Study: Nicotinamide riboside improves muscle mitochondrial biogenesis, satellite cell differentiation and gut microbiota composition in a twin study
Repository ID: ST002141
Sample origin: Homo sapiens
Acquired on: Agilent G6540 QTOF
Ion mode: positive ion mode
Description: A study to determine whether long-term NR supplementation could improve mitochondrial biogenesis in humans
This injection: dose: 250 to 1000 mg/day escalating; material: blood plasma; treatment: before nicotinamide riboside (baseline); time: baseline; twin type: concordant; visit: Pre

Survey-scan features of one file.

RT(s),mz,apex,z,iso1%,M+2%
42,184.074,3.0e4,1,7,-
42,1557.138,2.7e4,-,-,-
42,1585.165,2.0e4,-,-,-
42,1583.148,2.0e4,-,-,-
42,195.124,1.5e4,1,10,-
42,851.597,1.4e4,-,-,-
42,1515.123,1.3e4,-,-,-
42,400.344,1.2e4,1,27,-
42,125.001,5.1e3,-,-,-
42,388.255,4.2e3,-,-,-
42,800.583,7.4e5,1,47,-
42,772.554,7.0e5,1,46,-
42,802.598,6.2e5,1,45,-
42,798.568,5.3e5,1,48,-
42,818.594,3.8e5,1,48,-
42,816.576,1.8e5,1,43,-
42,822.566,1.6e5,1,49,-
42,824.581,1.3e5,1,42,-
42,1532.131,6.0e4,1,86,74
42,1574.142,5.2e4,1,74,108
42,1558.147,4.9e4,1,78,109
42,706.540,2.5e4,1,39,9
42,1598.138,1.9e4,1,77,-
42,392.798,1.6e4,2,51,-
42,185.129,9.2e3,-,-,-
42,740.559,7.4e3,1,54,-
42,853.611,7.3e3,-,-,-
42,564.359,7.0e3,1,22,-
42,476.308,6.9e3,-,-,-
42,520.333,6.6e3,-,-,-
42,390.782,6.6e3,2,51,-
42,386.781,5.7e3,2,57,-
42,432.281,5.6e3,-,-,-
43,774.566,2.5e6,1,44,13
43,756.556,1.1e6,1,44,-
43,1548.124,1.1e5,1,89,45
43,378.782,5.9e4,2,42,-
43,754.539,2.8e4,1,48,-
43,778.545,1.9e4,1,47,-
43,1562.137,1.4e4,-,-,-
43,391.790,1.1e4,2,42,-
43,370.296,1.1e4,1,24,-
43,876.585,9.5e3,-,-,-
43,358.296,7.0e3,-,-,-
43,608.387,5.9e3,-,-,-
43,652.412,5.6e3,-,-,-
43,696.439,3.9e3,-,-,-
44,858.585,7.1e4,1,47,-
44,866.589,4.5e4,1,52,-
44,848.568,3.5e4,1,46,-
44,860.598,3.4e4,1,45,-
44,868.604,3.2e4,1,42,27
44,850.591,2.7e4,-,-,-
44,864.573,1.9e4,1,49,-
44,728.520,1.0e4,-,-,-
44,748.544,7.0e3,1,44,67
44,368.280,5.8e3,-,-,-
44,356.280,5.5e3,1,23,-
44,790.562,8.1e5,1,46,13
44,838.561,3.1e5,1,49,-
44,840.576,2.3e5,1,42,-
44,812.546,1.6e5,1,45,-
44,830.556,1.6e5,1,46,-
44,842.590,1.3e5,1,42,28
44,832.570,9.3e4,1,42,-
44,828.541,4.6e4,1,46,-
44,810.532,2.3e4,1,45,-
44,344.280,2.1e4,1,19,-
44,184.170,9.4e3,-,-,-
44,863.553,5.6e3,-,-,-
44,599.391,4.7e3,-,-,-
44,622.443,3.5e3,-,-,-
44,366.264,3.5e3,-,-,-
45,814.561,3.6e5,1,45,-
45,820.553,1.2e5,1,47,-
45,342.264,2.6e4,1,21,-
45,789.551,1.8e4,-,-,-
45,678.471,1.1e4,1,37,-
45,716.489,4.7e3,1,46,-
45,672.455,4.1e3,-,-,-
45,796.551,2.1e5,1,45,-
45,804.566,2.1e4,1,45,-
45,875.582,1.1e4,-,-,-
45,702.471,9.3e3,1,41,-
45,744.574,8.1e3,1,42,-
45,676.455,7.1e3,1,45,-
45,890.566,6.2e3,1,52,51
45,138.128,4.1e3,-,-,-
45,763.532,3.9e3,-,-,-
45,916.577,3.7e3,1,60,55
46,794.536,5.8e4,1,45,-
46,846.550,4.1e4,1,48,-
46,884.597,1.3e4,1,46,37
46,664.455,1.0e4,1,36,10
46,868.538,9.1e3,1,46,-
46,878.558,4.5e3,-,-,-
46,644.429,3.9e3,1,41,-
47,650.440,3.0e4,1,38,9
47,688.455,2.6e4,1,40,-
47,880.569,1.0e4,1,49,-
47,114.092,8.4e3,-,-,-
47,686.441,6.9e3,1,50,-
47,856.570,6.5e4,1,44,-
47,898.579,1.6e4,1,49,-
47,636.424,1.0e4,1,36,10
47,674.444,9.3e3,1,46,-
47,896.564,5.1e3,-,-,-
48,316.249,6.6e4,1,18,3
48,328.249,2.1e4,1,17,-
48,900.593,9.4e3,-,-,-
49,660.424,2.6e4,1,38,-
49,852.541,2.1e4,1,53,-
49,870.550,4.1e4,1,45,-
49,770.537,2.0e4,1,49,-
49,140.144,9.0e3,-,-,-
50,874.578,2.2e4,-,-,-
50,153.066,2.0e4,1,8,-
50,646.409,1.5e4,1,33,-
50,872.564,2.9e4,1,46,-
50,314.233,2.8e4,1,19,-
51,174.149,3.8e4,1,9,-
51,882.585,2.1e4,1,51,-
51,284.171,1.4e4,-,-,-
52,302.233,1.2e4,1,18,-
52,267.144,6.1e3,-,-,-
52,786.530,5.0e3,-,-,-
53,854.556,8.9e4,1,49,-
53,836.546,3.4e4,1,50,-
53,804.545,1.3e4,-,-,-
53,826.527,9.2e3,1,45,-
53,662.439,3.6e3,-,-,-
53,184.170,6.0e4,1,14,-
53,811.670,4.2e4,1,51,-
53,844.537,1.7e4,1,48,-
53,312.217,8.7e3,1,24,-
53,809.653,8.3e3,-,-,-
53,799.668,5.3e3,1,51,21
53,346.223,3.8e3,-,-,-
54,785.653,2.0e4,-,-,-
54,146.081,2.0e4,-,-,-
54,886.544,1.2e4,1,56,-
54,783.635,6.6e3,-,-,-
54,425.276,5.8e3,2,61,-
54,901.596,4.6e3,1,56,-
54,160.097,4.0e3,-,-,-
54,902.541,3.6e3,1,55,-
55,888.556,9.5e3,1,54,-
55,914.568,5.5e3,1,57,-
55,156.138,5.1e3,-,-,-
55,648.422,5.0e3,1,36,-
55,300.216,4.5e3,1,24,-
55,884.530,3.8e3,1,63,-
55,129.102,1.0e5,1,6,-
55,757.622,1.8e4,-,-,-
55,101.107,9.0e3,-,-,-
55,922.010,7.2e3,-,-,-
55,358.259,4.1e3,-,-,-
56,288.218,4.6e4,1,17,2
56,121.051,5.3e3,-,-,-
56,310.202,2.9e4,1,18,-
56,843.658,1.3e4,1,51,24
56,841.642,6.9e3,-,-,-
57,729.591,7.0e4,1,43,-
57,731.604,2.7e4,1,42,9
57,694.465,2.0e4,1,36,12
57,150.058,1.8e4,-,-,-
57,727.576,9.6e3,1,56,-
57,638.439,7.0e3,1,41,-
57,86.060,6.1e3,-,-,-
57,190.144,4.5e3,-,-,-
58,692.450,1.2e4,1,39,-
58,438.379,4.6e3,-,-,-
58,594.377,3.9e3,-,-,-
58,715.574,3.7e3,1,60,-
58,666.333,1.1e4,1,37,15
58,717.590,5.6e3,1,48,16
58,825.648,5.1e3,1,53,-
58,827.663,4.2e3,1,59,33
59,703.576,3.4e5,1,40,9
59,338.342,8.5e3,1,27,-
59,343.295,4.9e3,1,21,-
60,701.561,1.8e5,1,41,-
60,680.450,6.4e3,1,37,11
60,759.632,3.9e3,-,-,-
60,666.435,3.1e4,1,31,10
60,689.560,2.5e4,1,41,12
60,622.409,6.7e3,-,-,-
60,386.291,5.4e3,1,24,-
60,388.306,3.6e3,1,32,-
61,836.598,6.6e3,1,54,-
63,286.202,6.3e4,1,18,-
63,61.039,2.6e4,-,-,-
63,121.072,4.6e3,-,-,-
64,180.066,5.6e3,1,7,-
65,402.213,5.1e3,-,-,-
65,482.405,3.8e3,-,-,-
66,675.545,6.9e4,1,39,9
66,652.419,6.5e3,1,41,15
66,150.103,6.1e3,-,-,-
67,673.529,1.5e4,1,41,-
67,360.275,5.1e3,1,34,-
67,142.122,4.9e3,-,-,-
67,220.119,4.1e3,-,-,-
68,647.513,7.7e3,1,32,11
69,394.353,3.9e3,-,-,-
69,146.980,3.7e3,-,-,-
69,139.050,8.7e3,1,9,-
69,144.982,8.3e3,-,-,-
70,192.160,2.0e4,-,-,-
70,260.186,5.8e3,-,-,-
70,585.375,4.2e3,1,29,-
71,508.376,2.4e4,1,30,7
72,506.361,2.4e4,1,28,-
72,568.339,1.8e4,1,32,-
72,690.434,3.6e3,-,-,-
72,494.360,1.2e4,1,29,-
72,850.577,3.6e3,1,44,-
73,544.340,4.7e4,1,28,-
74,524.372,3.6e5,1,27,5
74,1047.733,8.2e3,1,58,18
74,480.346,1.5e5,1,25,5
74,1045.719,1.3e4,1,57,-
74,1003.707,7.7e3,1,50,18
74,1001.692,6.4e3,1,51,-
75,522.356,3.3e5,1,26,-
75,1043.703,1.5e4,1,57,-
75,662.403,4.7e3,1,43,24
75,1041.686,1.3e4,1,52,-
75,542.324,1.2e4,1,30,-
75,552.401,9.8e3,1,29,-
75,999.677,5.7e3,1,51,-
75,591.318,4.6e3,1,46,-
75,585.375,3.8e3,1,35,-
76,510.356,2.4e4,1,27,5
76,592.470,1.8e4,1,36,15
76,975.678,6.1e3,1,59,19
77,520.341,4.1e5,1,27,-
77,118.123,4.3e3,-,-,-
77,1015.673,5.4e4,1,52,-
77,478.328,5.3e3,1,34,-
77,590.453,3.9e3,1,40,-
78,991.674,1.0e5,1,51,15
78,332.243,2.0e4,1,23,-
78,566.453,5.0e3,1,40,-
78,496.340,1.5e6,1,26,4
78,1063.672,1.8e4,1,67,-
78,638.403,1.4e4,1,30,8
78,564.439,1.4e4,1,33,-
78,518.323,1.2e4,1,35,-
78,572.369,1.0e4,1,33,17
78,1087.672,4.7e3,1,60,-
79,568.340,1.4e5,1,31,-
79,570.354,4.8e4,1,29,-
79,550.386,3.1e4,1,29,-
79,1039.672,2.8e4,1,55,-
79,538.386,7.9e3,1,37,10
79,989.657,4.0e3,1,53,-
80,1019.704,9.5e4,1,54,15
80,494.324,3.3e4,1,28,-
80,1091.704,1.5e4,1,65,47
80,538.419,7.5e3,1,37,-
80,1089.686,5.2e3,1,63,-
80,544.341,3.3e5,1,28,-
80,546.355,1.3e5,1,27,-
80,1047.736,9.7e4,1,54,16
80,1067.703,3.5e4,1,55,-
80,548.369,2.6e4,1,24,-
80,482.325,1.0e4,1,35,5
80,536.372,5.9e3,1,36,-
81,524.372,2.1e6,1,27,5
82,114.066,1.7e6,1,4,-
82,227.126,8.0e5,1,9,1
82,289.047,1.0e4,1,12,48
82,86.071,8.3e3,-,-,-
82,302.196,8.4e3,1,18,-
83,1045.721,1.4e5,1,49,-
83,536.406,9.6e3,1,31,-
83,158.153,5.8e3,-,-,-
83,522.356,2.1e6,1,27,-
83,542.325,6.7e4,1,29,-
83,246.170,2.0e4,1,14,-
83,1065.687,1.5e4,1,54,-
83,610.372,1.2e4,1,31,10
83,1033.722,9.0e3,1,44,17
84,1043.705,1.7e5,1,49,-
84,1031.709,1.4e4,1,50,-
84,1063.672,1.1e4,1,65,-
85,1041.689,1.5e5,1,51,-
85,510.359,1.5e5,1,26,4
85,468.308,1.6e4,1,26,8
85,1029.697,1.6e4,1,58,-
85,1061.656,4.7e3,1,68,-
85,520.340,2.3e6,1,27,-
85,1039.673,1.2e5,1,54,-
86,1015.674,4.8e5,1,56,-
86,1027.702,6.9e3,1,59,-
86,1037.655,6.0e3,1,62,-
86,1535.001,3.9e3,1,83,107
86,1511.003,1.0e4,1,86,49
87,184.073,2.8e4,1,9,-
87,1003.706,2.2e4,1,57,92
87,125.000,6.5e3,-,-,-
88,496.341,7.2e6,1,26,4
88,991.675,1.0e6,1,52,15
88,508.376,9.3e4,1,28,-
88,1487.005,1.6e4,1,84,37
88,478.329,1.3e4,1,29,-
88,1013.657,1.8e4,1,56,-
89,989.660,5.9e4,1,51,-
89,518.325,5.7e4,1,31,-
89,384.773,6.8e3,2,53,-
89,534.299,5.5e3,1,39,17
89,494.326,3.1e5,1,25,-
90,202.181,4.5e4,1,15,-
90,977.682,2.4e4,1,55,20
90,506.360,4.0e3,1,27,-
90,1001.682,3.7e3,1,59,-
91,975.667,3.5e3,1,59,-
91,482.361,3.5e5,1,23,4
92,492.308,3.5e3,1,24,-
93,137.046,4.2e4,1,7,1
94,468.309,2.3e5,1,23,4
94,963.642,7.7e3,1,53,21
94,480.344,4.5e3,1,32,-
94,247.144,5.5e3,1,16,-
94,490.291,4.0e3,1,22,-
95,244.154,3.5e3,-,-,-
98,151.144,2.3e4,1,6,-
98,166.072,9.3e3,1,7,-
98,584.335,4.9e3,1,32,-
99,76.076,2.0e4,1,4,-
100,536.334,5.9e3,-,-,-
100,304.212,3.0e4,1,21,2
100,466.329,1.3e4,1,24,-
102,596.356,4.0e3,1,30,13
102,88.076,4.8e3,-,-,-
103,464.313,1.0e4,1,35,-
103,560.335,7.6e3,-,-,-
103,302.196,4.8e3,1,27,-
103,181.053,4.6e3,-,-,-
104,534.319,2.0e4,1,31,-
104,232.155,1.6e4,1,13,-
104,552.330,8.3e3,1,28,16
104,130.097,8.2e3,1,6,-
104,562.349,5.7e3,1,37,18
104,243.184,1.6e4,2,39,-
104,485.359,5.2e3,1,35,7
107,177.102,6.9e3,1,13,-
107,160.076,6.2e3,1,11,-
108,438.298,1.8e4,1,21,-
108,338.342,5.3e3,-,-,-
110,134.118,1.5e4,1,7,-
111,536.335,3.1e4,1,26,10
111,518.324,1.1e4,-,-,-
111,558.318,4.2e3,1,37,-
111,312.131,4.1e3,1,21,-
113,478.293,4.3e3,1,28,-
113,271.093,6.9e3,1,22,-
115,243.184,4.9e3,2,28,-
115,485.358,3.6e3,1,36,-
116,240.102,5.8e3,1,15,-
119,526.293,1.7e4,1,30,17
119,548.274,3.9e3,1,36,-
119,519.327,3.6e3,-,-,-
120,235.119,3.8e3,-,-,-
121,502.293,2.1e4,1,27,-
121,174.124,5.6e3,-,-,-
121,524.274,4.5e3,1,34,-
122,512.335,1.9e4,1,26,7
122,338.342,5.0e3,-,-,-
122,310.311,3.8e3,-,-,-
123,504.307,5.7e3,1,30,9
124,482.324,1.8e4,1,26,6
126,480.309,1.6e4,1,29,-
126,265.119,1.4e4,1,16,-
126,287.100,6.1e3,1,16,-
126,309.156,3.7e3,-,-,-
129,478.293,2.7e4,1,23,-
129,500.275,7.8e3,1,26,-
132,454.293,2.0e4,1,26,5
132,476.275,7.4e3,1,23,-
135,160.133,1.2e5,1,9,1
135,552.329,3.7e3,1,32,-
135,218.139,4.4e4,1,11,2
135,121.051,8.3e3,-,-,-
140,116.082,5.4e3,-,-,-
144,137.071,1.7e4,1,11,-
154,146.980,4.4e3,-,-,-
158,118.086,4.6e3,-,-,-
159,144.982,8.7e3,-,-,-
188,84.911,4.6e3,-,-,-
193,204.124,2.5e5,1,10,2
199,79.990,4.0e4,-,-,-
201,122.924,5.3e4,1,1,17
201,290.847,2.1e4,1,5,30
201,206.886,1.9e4,1,4,27
201,542.730,6.3e3,-,-,-
201,458.769,4.9e3,1,8,-
201,81.988,3.9e3,-,-,-
206,262.758,3.7e3,-,-,-
